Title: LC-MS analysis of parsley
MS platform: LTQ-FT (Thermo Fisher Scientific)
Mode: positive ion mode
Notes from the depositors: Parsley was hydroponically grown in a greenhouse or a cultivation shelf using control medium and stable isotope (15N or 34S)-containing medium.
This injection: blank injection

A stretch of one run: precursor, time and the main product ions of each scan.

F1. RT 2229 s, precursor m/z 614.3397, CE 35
568.0867 <100>  583.2557 <94>  596.9119 <69>
595.8930 <59>  482.0198 <58>  606.4688 <56>
570.5038 <49>  546.9278 <34>  468.7598 <33>
593.0247 <24>  590.9324 <22>  577.7571 <18>
176.9037 <13>  568.8934 <13>  531.0554 <11>
547.9300 <10>

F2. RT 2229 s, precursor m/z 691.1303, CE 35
672.8813 <100>  628.0842 <59>  649.7611 <46>
548.0834 <43>  644.9377 <33>  601.1093 <33>
398.1012 <30>  456.9469 <24>  496.2883 <20>
667.8743 <16>  665.0911 <15>  619.9011 <14>
647.0371 <13>  663.8260 <11>  645.9926 <8>

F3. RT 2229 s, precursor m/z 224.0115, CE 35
182.9626 <100>  208.1305 <14>  207.1063 <8>
206.0547 <7>  200.9674 <6>  153.0809 <6>
205.1947 <5>  151.9143 <3>  164.9732 <3>

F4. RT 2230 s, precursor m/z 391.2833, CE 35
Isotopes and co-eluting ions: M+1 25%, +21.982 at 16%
148.9583 <100>  150.0133 <59>  278.9746 <20>
280.0105 <18>  374.7981 <16>  261.7749 <13>
350.8637 <12>  167.1227 <10>  168.0821 <10>
347.2685 <8>  283.1884 <6>  274.8311 <5>
287.2030 <4>  321.8114 <4>  293.2862 <4>
345.7850 <4>  292.1205 <4>  260.7328 <4>

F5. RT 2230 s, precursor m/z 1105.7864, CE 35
1087.5405 <100>  1066.8176 <58>  682.0813 <44>
1096.2081 <42>  876.6539 <42>

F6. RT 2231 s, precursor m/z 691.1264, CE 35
658.0912 <100>  655.0381 <77>  673.2379 <68>
663.5712 <52>  659.6523 <47>  645.6804 <39>
664.3609 <28>  610.6788 <27>  674.2241 <26>
605.3723 <21>  515.1222 <17>  561.8796 <14>
644.7054 <12>  650.0965 <9>

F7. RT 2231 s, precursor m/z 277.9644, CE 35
235.1881 <100>  237.0687 <70>  260.0798 <13>
261.2356 <9>  259.1550 <9>  200.7755 <7>
234.2752 <7>  221.0640 <7>  172.2068 <7>
171.1637 <5>  233.0207 <5>  232.1302 <4>
166.0362 <4>  120.9110 <3>  125.0364 <2>
189.0111 <2>

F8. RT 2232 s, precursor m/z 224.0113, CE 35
182.9023 <100>  207.1777 <22>  200.9278 <10>
153.1034 <9>  208.1087 <8>  206.0544 <7>
152.0915 <4>  163.0879 <3>  195.1216 <3>
165.0788 <3>  179.9395 <2>  216.7551 <2>
161.0383 <2>

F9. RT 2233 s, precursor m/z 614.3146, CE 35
595.9317 <100>  569.6094 <67>  604.2508 <61>
596.6422 <39>  560.6942 <34>  587.8975 <33>
522.0110 <33>  597.3680 <31>  552.8331 <29>
487.0729 <24>  540.0750 <21>  495.7110 <20>
554.3814 <20>  567.6447 <18>  611.2670 <18>
606.7495 <17>  305.9910 <14>  541.0385 <8>

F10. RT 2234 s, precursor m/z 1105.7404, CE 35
1060.9606 <100>  822.1169 <64>  1077.6689 <53>
1011.5825 <37>

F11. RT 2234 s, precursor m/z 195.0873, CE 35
138.0510 <100>  132.9567 <17>  89.0562 <17>
177.0395 <17>  151.0731 <6>  153.9825 <4>
107.1041 <3>  162.9811 <2>

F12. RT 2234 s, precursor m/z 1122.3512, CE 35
990.1115 <100>  878.0677 <51>  890.1351 <30>
990.9900 <17>  879.1818 <15>  891.2074 <13>
777.9966 <11>  666.8256 <8>  866.0564 <6>
696.2200 <6>  453.8028 <5>  970.2637 <5>
615.4929 <4>  765.7110 <4>  674.9911 <4>
790.1074 <4>  748.3048 <3>  678.1898 <3>

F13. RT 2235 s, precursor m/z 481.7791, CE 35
463.9352 <100>  463.0359 <79>  435.1888 <56>
447.0158 <52>  327.3428 <40>  248.8083 <38>
332.1179 <34>  458.9411 <28>  440.3974 <26>
472.9058 <26>  197.0159 <24>  394.2431 <18>
406.4081 <16>  481.7831 <14>  465.7529 <13>
287.1074 <12>  369.1362 <12>  437.2165 <11>

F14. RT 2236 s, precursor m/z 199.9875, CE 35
158.8153 <100>

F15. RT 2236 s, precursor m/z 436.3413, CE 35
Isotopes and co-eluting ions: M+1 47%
390.9848 <100>  394.9569 <9>  390.3690 <6>
418.2355 <4>  419.4021 <4>  400.1297 <3>
405.2089 <2>  355.3213 <2>

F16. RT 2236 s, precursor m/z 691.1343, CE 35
672.9555 <100>  317.9806 <49>  576.9788 <45>
594.9540 <44>  531.0203 <38>  628.8555 <27>
477.4291 <20>  667.3455 <20>  673.6450 <20>
643.1330 <18>  425.1002 <16>  565.0863 <15>
638.2548 <11>  680.6749 <10>  662.9127 <8>
615.9924 <7>  560.2664 <6>  666.6252 <4>

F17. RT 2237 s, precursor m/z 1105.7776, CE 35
992.3159 <100>  839.7660 <77>

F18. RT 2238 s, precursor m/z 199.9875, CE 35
158.8400 <100>

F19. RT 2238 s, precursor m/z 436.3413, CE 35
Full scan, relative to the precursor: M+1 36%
391.1620 <100>  419.2484 <5>  418.1060 <4>
387.9147 <4>  394.8929 <3>  426.8733 <2>

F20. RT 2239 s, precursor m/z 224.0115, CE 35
182.8827 <100>  207.1540 <19>  206.1886 <12>
153.1238 <8>  200.9344 <8>  152.1748 <7>
205.0516 <5>  195.0108 <3>  179.9979 <3>
167.1128 <3>  193.1605 <2>

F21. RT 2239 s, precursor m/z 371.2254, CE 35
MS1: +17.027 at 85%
133.0966 <100>  353.1330 <97>  177.0278 <52>
283.1205 <47>  220.9813 <45>  327.2832 <36>
330.0100 <26>  312.2033 <16>  329.1218 <14>
265.0521 <13>  195.1375 <13>  355.1667 <12>
354.0463 <12>  350.0946 <10>  239.2292 <10>
283.8624 <9>  259.0569 <8>  297.0537 <8>

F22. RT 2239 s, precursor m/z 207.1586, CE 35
150.9932 <100>  133.0186 <51>  144.9891 <41>
88.9457 <16>  189.0919 <15>  178.9896 <6>
123.0630 <6>  166.0800 <6>  107.0355 <2>

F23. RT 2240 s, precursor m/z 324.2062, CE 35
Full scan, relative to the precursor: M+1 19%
268.1616 <100>  212.0794 <3>

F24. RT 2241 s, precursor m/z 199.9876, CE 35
158.8811 <100>

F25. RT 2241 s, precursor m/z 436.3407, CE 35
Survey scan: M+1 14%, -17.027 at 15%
391.1583 <100>  390.4653 <13>  418.0629 <12>
148.9973 <7>  394.7299 <5>  418.8601 <4>
359.9709 <3>  419.4711 <3>  278.8497 <2>

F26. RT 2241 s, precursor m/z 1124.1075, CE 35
892.2056 <100>  992.5175 <42>  989.7119 <41>
554.2236 <38>  679.2241 <38>  970.6758 <32>
991.0730 <31>  991.8533 <24>  1057.6375 <19>

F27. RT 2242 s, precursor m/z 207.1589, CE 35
151.0184 <100>  133.0547 <53>  145.0766 <28>
89.0163 <16>  189.1172 <16>  166.0043 <5>
123.0890 <4>  161.0918 <4>  179.1374 <3>
119.1214 <3>  107.0464 <3>  149.1636 <2>

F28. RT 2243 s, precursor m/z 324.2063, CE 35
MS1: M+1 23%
268.1871 <100>  212.1326 <3>

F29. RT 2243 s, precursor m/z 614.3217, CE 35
596.6584 <100>  595.8449 <79>  569.8502 <74>
484.1989 <74>  605.6757 <53>  572.7251 <43>
568.0162 <36>  554.4496 <27>  518.0756 <27>
586.0934 <23>  599.4899 <21>  578.7194 <20>
552.2396 <19>  295.3245 <18>  566.9639 <18>
611.2303 <14>  589.2479 <12>  459.4561 <10>

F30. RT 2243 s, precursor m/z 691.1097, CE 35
673.2930 <100>  645.0544 <97>  406.8443 <38>
654.3783 <38>  665.4045 <35>  682.7201 <34>
565.1813 <33>  668.0779 <20>  650.2017 <19>
675.7462 <16>  597.4589 <15>  472.0035 <14>
646.3647 <14>  652.6531 <11>  440.0905 <9>
